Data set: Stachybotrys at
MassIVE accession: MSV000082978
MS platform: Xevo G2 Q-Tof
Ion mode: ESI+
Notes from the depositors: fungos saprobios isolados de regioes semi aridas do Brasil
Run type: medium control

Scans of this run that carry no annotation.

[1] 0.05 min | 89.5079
53.9414 16
55.9348 100
56.9347 21
59.9287 8
72.9366 70
73.9387 9
74.9370 10
85.9405 13
86.0035 29
87.0043 61

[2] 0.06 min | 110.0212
55.9337 32
57.9339 7
70.9410 4
72.9364 22
77.9984 4
79.9965 3
81.9351 11
86.0058 9
87.0039 100
88.0047 9
90.9478 38
95.0088 3
96.0092 81
97.0089 13
97.9516 6
98.0060 6
99.0112 6
99.9475 90
100.9429 8
101.9484 7
105.0130 8
105.9388 4
106.0144 12
110.0198 8

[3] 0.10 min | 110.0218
55.9345 20
56.9348 3
57.9344 6
59.9294 3
68.9933 2
70.9425 2
72.9366 17
77.9982 6
81.9357 5
82.9973 4
84.0092 2
86.0061 5
87.0034 100
88.0033 6
88.9514 2
90.9473 31
94.0105 3
95.0093 3
95.9518 2
96.0093 44
97.0093 10
97.9530 4
99.9477 44
100.9451 6
104.0168 6
105.0153 3
106.0157 4
107.9503 2
110.0196 13

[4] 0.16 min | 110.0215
55.9342 22
59.9319 3
70.9418 6
72.9375 21
77.9984 3
79.9405 3
81.9364 9
84.0022 4
85.0050 3
86.0058 3
87.0030 100
88.0062 3
88.9522 6
90.9473 41
94.0073 3
96.0094 78
97.0081 18
97.9516 7
98.0056 3
99.0092 3
99.9477 79
100.9430 14
101.9443 3
102.9478 3
104.0171 4
105.0142 10
106.0147 18
106.9606 3
107.9475 3
110.0226 4

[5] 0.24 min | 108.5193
55.9338 29
72.9367 13
76.0003 3
77.9979 6
79.9420 5
86.0050 6
86.8715 3
87.0041 100
89.9628 5
90.9474 27
95.0117 3
96.0086 75
97.0146 4
97.9532 7
99.0147 5
99.9475 57
100.9442 9
104.0156 3
105.0146 5
106.0178 4
106.9656 3

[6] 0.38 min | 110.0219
51.9384 3
55.9336 29
57.9342 3
72.9369 17
77.9981 6
81.9392 7
86.0051 8
87.0030 100
88.0066 5
90.9478 26
91.9469 4
94.0096 5
96.0090 79
97.0089 15
97.9520 4
97.9993 5
99.0303 3
99.9477 59
100.9445 10
103.9977 3
105.0147 12
106.0153 7
110.0235 8

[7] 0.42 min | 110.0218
53.9390 3
55.9345 27
57.9333 3
59.9306 3
71.9296 3
72.9364 23
77.9986 15
78.9971 2
81.9383 8
82.9966 5
86.0057 7
87.0040 100
88.0018 2
90.9475 26
94.0110 3
95.0117 7
96.0090 64
96.0631 3
97.0099 13
97.9525 3
98.0080 2
99.0127 3
99.9481 62
100.9432 3
105.0141 12
110.0211 4

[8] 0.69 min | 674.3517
70.0646 28
86.0596 16
127.0857 14
129.1026 18
143.0806 17
144.0640 8
145.0486 9
155.0807 11
171.0759 21
189.0875 8
197.0998 7
198.1256 7
226.1161 9
398.2025 8
655.2993 7
666.8216 8
667.3173 7
671.3321 15
671.5692 10
671.6834 10
671.8341 13
671.9945 17
672.0602 8
672.1356 7
672.3210 18
672.6498 11
672.8299 14
674.3418 100

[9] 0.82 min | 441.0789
80.9476 100
82.9444 27
104.9924 2
165.0130 1
203.0520 7
225.0345 6
261.0112 28
262.0136 2
263.0080 8

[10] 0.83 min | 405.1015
70.0650 1
84.0800 1
104.9921 100
105.9954 2
116.9920 13
129.1017 1
135.0021 28
136.0037 1
165.0131 51
166.0156 2
207.0233 3
225.0345 43
226.0373 3
227.0376 1
227.0640 2

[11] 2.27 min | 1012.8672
86.0959 3
143.1167 4
171.0768 9
188.1050 3
242.1493 3
256.1654 5
260.1252 3
270.1468 5
284.1606 3
339.2035 3
367.1965 4
399.2046 3
442.2299 12
443.2307 3
469.2433 3
480.7729 3
518.2834 3
594.3275 3
597.8242 3
659.8610 9
660.3609 8
662.3588 4
697.3782 3
755.4064 7
756.4028 4
893.9793 4
925.5124 5
926.4991 3
989.4617 3
1003.9960 3
1010.5009 4
1012.8593 100

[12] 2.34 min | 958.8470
70.0642 4
127.0859 4
155.0817 6
171.0761 15
242.1145 2
242.1501 7
268.1355 2
270.1440 5
272.1624 5
341.1784 4
370.2133 3
441.2464 3
442.2268 11
518.2821 5
518.7781 4
572.8095 3
633.8512 3
659.8580 9
660.3662 4
665.3604 2
755.4000 4
778.3965 3
894.4672 3
925.5120 4
938.4319 3
939.4230 3
940.4254 3
950.4346 2
952.4919 2
953.4426 3
956.4745 5
956.7885 2
957.1243 3
957.2070 2
958.8393 100

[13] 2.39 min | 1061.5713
127.0874 1
226.1184 1
268.1293 1
268.1673 1
283.1374 1
341.1822 1
396.2220 1
399.2229 2
465.2773 1
493.2787 3
494.2748 1
550.2571 1
569.2958 1
606.3253 1
645.3323 1
663.3457 6
664.3528 2
666.3448 15
667.3474 5
668.3502 2
723.3680 5
724.3760 2
760.3983 2
761.3785 1
891.4531 5
892.4588 3
948.4852 2
950.4785 1
1042.5238 1
1043.5533 1
1044.5537 1
1058.4603 1
1058.5172 1
1059.5205 1
1060.0323 1
1061.5627 100

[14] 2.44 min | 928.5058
70.0659 5
86.0600 5
127.0869 10
143.1168 5
169.1350 5
171.0762 13
188.1069 9
242.1148 6
242.1497 8
260.1213 7
268.1313 6
325.1487 6
386.2077 5
463.7401 6
553.7987 5
573.2953 5
577.3077 6
622.3486 6
695.8786 5
755.4178 5
812.4246 5
861.3790 5
902.9984 5
925.4388 13
925.4980 5
925.9559 17
926.1317 6
926.4615 10
926.8262 8
926.9583 13
928.5038 100

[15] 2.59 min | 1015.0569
171.0769 5
188.1028 2
242.1503 4
270.1428 4
272.1628 3
313.1882 1
341.1840 5
370.2075 2
398.2011 2
412.2183 2
441.2444 3
442.2301 9
443.2339 2
469.2415 5
470.2478 2
483.2927 3
511.2867 5
554.3275 2
582.3259 3
583.3261 1
639.3452 1
659.8580 2
682.3907 2
683.3889 1
710.3828 6
711.3870 2
752.3957 1
893.9738 13
894.4774 10
894.9800 5
895.4822 3
993.5414 2
1012.5240 2
1013.4626 2
1013.5237 2
1015.0498 100

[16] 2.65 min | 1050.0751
188.0996 2
200.1039 8
242.1499 5
270.1466 6
272.1596 3
285.1927 7
302.1698 4
313.1903 6
341.1818 6
367.1925 2
441.2460 3
442.2284 8
469.2412 7
511.2872 5
513.2683 4
554.3298 2
582.3263 7
583.3307 2
625.3637 2
653.3685 3
710.3880 4
781.4196 5
856.4540 2
893.9744 18
894.4760 14
894.9773 9
895.4678 4
929.4963 5
929.9979 5
930.5000 4
1035.5626 5
1036.5580 3
1047.5193 4
1048.4950 3
1048.5383 3
1050.0679 100

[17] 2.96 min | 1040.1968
70.0655 7
86.0590 7
138.0541 7
155.0804 8
171.0764 9
189.0858 6
242.1124 8
272.1624 10
282.1795 6
302.1718 9
323.1764 6
329.1779 9
475.2492 6
497.2677 8
601.3008 11
601.8024 9
640.8310 6
715.3397 7
721.8470 7
744.8805 7
770.4430 6
771.4456 6
811.4355 7
815.4002 8
906.3970 7
928.9337 10
986.1556 6
986.5079 13
989.5443 6
1015.1849 6
1015.8322 7
1032.5067 6
1038.0164 9
1038.4288 9
1038.4966 23
1040.1832 100

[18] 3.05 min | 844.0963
70.0647 29
86.0955 18
120.0800 23
143.0789 17
155.0833 28
166.0848 21
171.0770 21
173.0926 20
198.1229 20
199.1048 14
201.1235 14
223.1083 15
226.1208 28
282.1792 18
285.1569 18
302.1706 18
339.1582 14
505.2486 17
560.7860 17
618.2846 48
619.2717 31
620.2837 14
665.3268 17
710.3718 33
770.3969 17
789.0560 16
789.3909 13
792.8933 19
796.3992 14
806.9026 14
841.4524 24
842.3592 18
842.3922 17
842.4246 38
844.0865 100

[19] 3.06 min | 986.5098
127.0852 27
155.0811 29
169.1321 24
171.0755 16
189.0837 17
197.1273 21
224.1433 14
244.1277 14
254.1508 15
268.1283 32
272.1628 24
302.1727 20
329.1797 30
433.2108 14
497.2694 25
520.7690 15
554.2916 14
640.8280 31
689.2803 14
712.3521 16
765.3953 16
839.4488 14
839.9211 23
840.4222 17
848.9216 21
907.4436 14
914.4175 14
959.9848 16
960.8208 15
961.1612 21
961.4891 23
983.4721 27
983.9761 26
984.4887 15
984.9756 18
986.5002 100

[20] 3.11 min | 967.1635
70.0657 50
86.0956 49
155.0807 29
171.0764 29
189.0833 38
226.1194 30
260.1219 35
272.1607 30
302.1761 43
398.2074 28
440.2458 26
442.2607 27
520.7720 46
551.2455 26
611.2503 27
632.3185 29
641.3224 30
772.4328 31
848.4216 31
930.9651 26
934.3949 29
954.4314 37
959.1365 31
959.4846 27
960.1555 32
960.9328 28
964.4792 41
964.5192 27
964.7917 29
965.4423 70
965.4959 38
967.1589 100

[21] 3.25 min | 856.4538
70.0640 8
155.0814 22
169.0998 7
171.0801 11
180.0980 9
226.1189 8
244.1254 8
254.1484 7
268.1262 8
302.1712 11
336.1529 10
433.2088 32
434.2105 16
490.2402 8
493.2751 8
497.2665 8
509.2356 9
633.2953 8
705.3332 8
710.3643 11
711.3735 8
815.3809 8
823.3796 7
839.4221 12
841.3907 7
847.4295 92
847.9353 100
848.4317 54
848.9346 18
853.7586 10
853.9239 9
854.0682 15
854.4214 35
854.7603 23
854.9138 8
856.4445 7

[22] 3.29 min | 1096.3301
143.0806 18
159.0730 16
171.0740 45
270.1417 34
284.1582 24
341.1836 18
356.1968 15
367.1955 28
442.2270 100
443.2273 20
444.2456 18
480.2627 18
518.2814 26
518.7781 21
548.2849 19
624.3367 20
659.8615 52
660.3586 26
660.8502 21
696.3823 22
781.4177 16
875.3964 30
877.4906 17
879.4376 19
950.5087 24
999.8393 18
1004.3159 17
1035.5625 55
1036.5505 31
1047.5469 16
1078.5261 19
1086.8525 20
1093.1072 18
1093.5724 19
1094.5438 29
1096.3353 37

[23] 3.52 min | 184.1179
55.9344 14
56.9413 36
59.0470 6
61.0101 21
70.0639 6
72.9349 15
74.9500 7
75.0248 6
79.0196 19
80.0215 7
81.0683 13
83.0484 6
90.9475 6
96.9679 7
97.0037 7
97.9690 100
98.9841 29
101.9491 8
106.9622 6
108.0393 7
108.9577 12
113.9632 42
114.9483 7
114.9652 9
115.9802 14
116.9690 14
117.9796 9
123.9452 6
125.0636 6
127.0154 18
129.0521 7
131.9743 31
141.9561 20
159.9667 38
161.1008 12
174.9758 6

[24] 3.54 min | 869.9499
70.0642 6
71.0682 5
127.0873 9
155.0808 8
171.0745 5
173.0907 5
183.1466 5
286.1829 5
302.1706 7
329.1841 5
353.2191 4
396.1873 6
550.2718 4
561.1635 5
564.2734 5
694.3326 4
827.4462 5
833.2287 5
835.4438 5
835.6967 4
841.9444 4
852.3567 5
855.9236 6
858.3859 5
862.4462 8
862.7717 6
863.8897 4
867.3531 4
867.4230 5
867.7640 5
867.8981 4
868.0582 6
868.3451 6
868.3756 6
868.4186 10
869.9461 100

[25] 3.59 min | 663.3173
70.0643 8
86.0960 21
120.0796 20
127.0483 11
136.0763 8
143.1162 10
177.1027 7
233.1259 7
245.0762 10
327.1679 10
356.1948 7
394.1753 11
398.1117 7
468.0957 8
483.0912 7
493.2013 14
539.9291 7
544.2864 8
559.0538 7
560.2820 23
563.7021 8
569.8688 8
577.2090 9
599.2903 8
600.2560 8
606.2927 10
634.2742 10
636.0004 8
647.3306 9
647.5322 7
653.2682 10
654.9715 7
660.3671 16
661.3762 7
661.8109 10
663.3110 100

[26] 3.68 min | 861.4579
70.0644 19
86.0949 46
136.0721 20
139.0377 13
174.1286 13
183.1494 29
226.1526 19
230.1133 16
286.1773 100
287.1821 17
302.1736 35
355.1769 12
398.2130 12
400.2183 19
539.3126 24
543.2283 16
550.2930 13
600.2811 12
613.0042 12
716.3824 17
719.3541 14
729.2739 12
740.8719 19
748.8242 12
790.0615 12
817.0457 13
845.3640 12
851.3832 20
858.4340 18
858.9124 26
859.4009 17
859.4560 17
859.7087 26
859.9315 18
861.4478 91

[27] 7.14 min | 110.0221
55.9344 24
57.9345 9
72.9362 24
76.9988 4
77.9980 15
86.0064 5
87.0039 100
90.9471 26
95.0131 4
95.0854 4
96.0083 61
96.8991 4
97.9514 6
98.0059 5
99.9477 85
100.0113 4
100.9485 5
101.0177 4
105.0144 4
106.0135 18
106.9641 4
107.0115 8
110.0208 11

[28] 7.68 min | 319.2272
83.0225 11
91.0538 14
101.0417 11
105.0679 13
122.9546 10
123.0914 11
131.9771 11
132.9593 7
135.0416 8
150.0248 10
150.9667 7
152.9458 9
178.9602 16
183.0058 8
188.9824 7
190.8722 11
194.9538 11
197.0907 10
198.0522 16
206.9885 12
214.1243 10
218.8956 11
225.1902 11
232.9906 19
237.1145 9
239.0406 8
242.9827 11
249.8849 10
257.0612 8
267.8968 9
274.1320 11
295.8939 9
301.8866 11
302.1740 10
317.1988 8
319.2245 100

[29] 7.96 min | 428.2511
93.0680 7
107.0851 7
121.0994 7
122.0251 7
135.1148 7
145.0276 7
145.1007 5
150.0541 25
151.0600 9
155.0836 4
163.0385 33
166.0487 4
177.1586 7
178.0484 100
179.0574 24
180.0585 8
181.0498 8
189.0155 4
189.1595 5
191.1792 7
192.0640 4
194.9294 4
196.0568 4
203.0522 5
213.1614 4
219.0969 4
219.8878 4
269.1110 4
286.1468 5
299.0787 4
320.9203 4
321.1926 4
363.8708 4
368.2152 6
371.2243 8
413.2305 33

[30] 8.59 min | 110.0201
54.9374 4
55.9339 20
57.9348 13
72.9356 11
77.9978 15
81.9368 5
83.0080 3
84.0036 6
85.1217 3
86.1152 3
87.0033 100
90.9477 24
91.9458 3
96.0082 37
97.0092 12
97.0300 3
97.9530 7
98.0070 4
99.0106 3
99.9476 55
100.9439 3
104.9543 3
105.0144 14
106.0153 5
107.0112 3
108.0539 3
110.0190 3
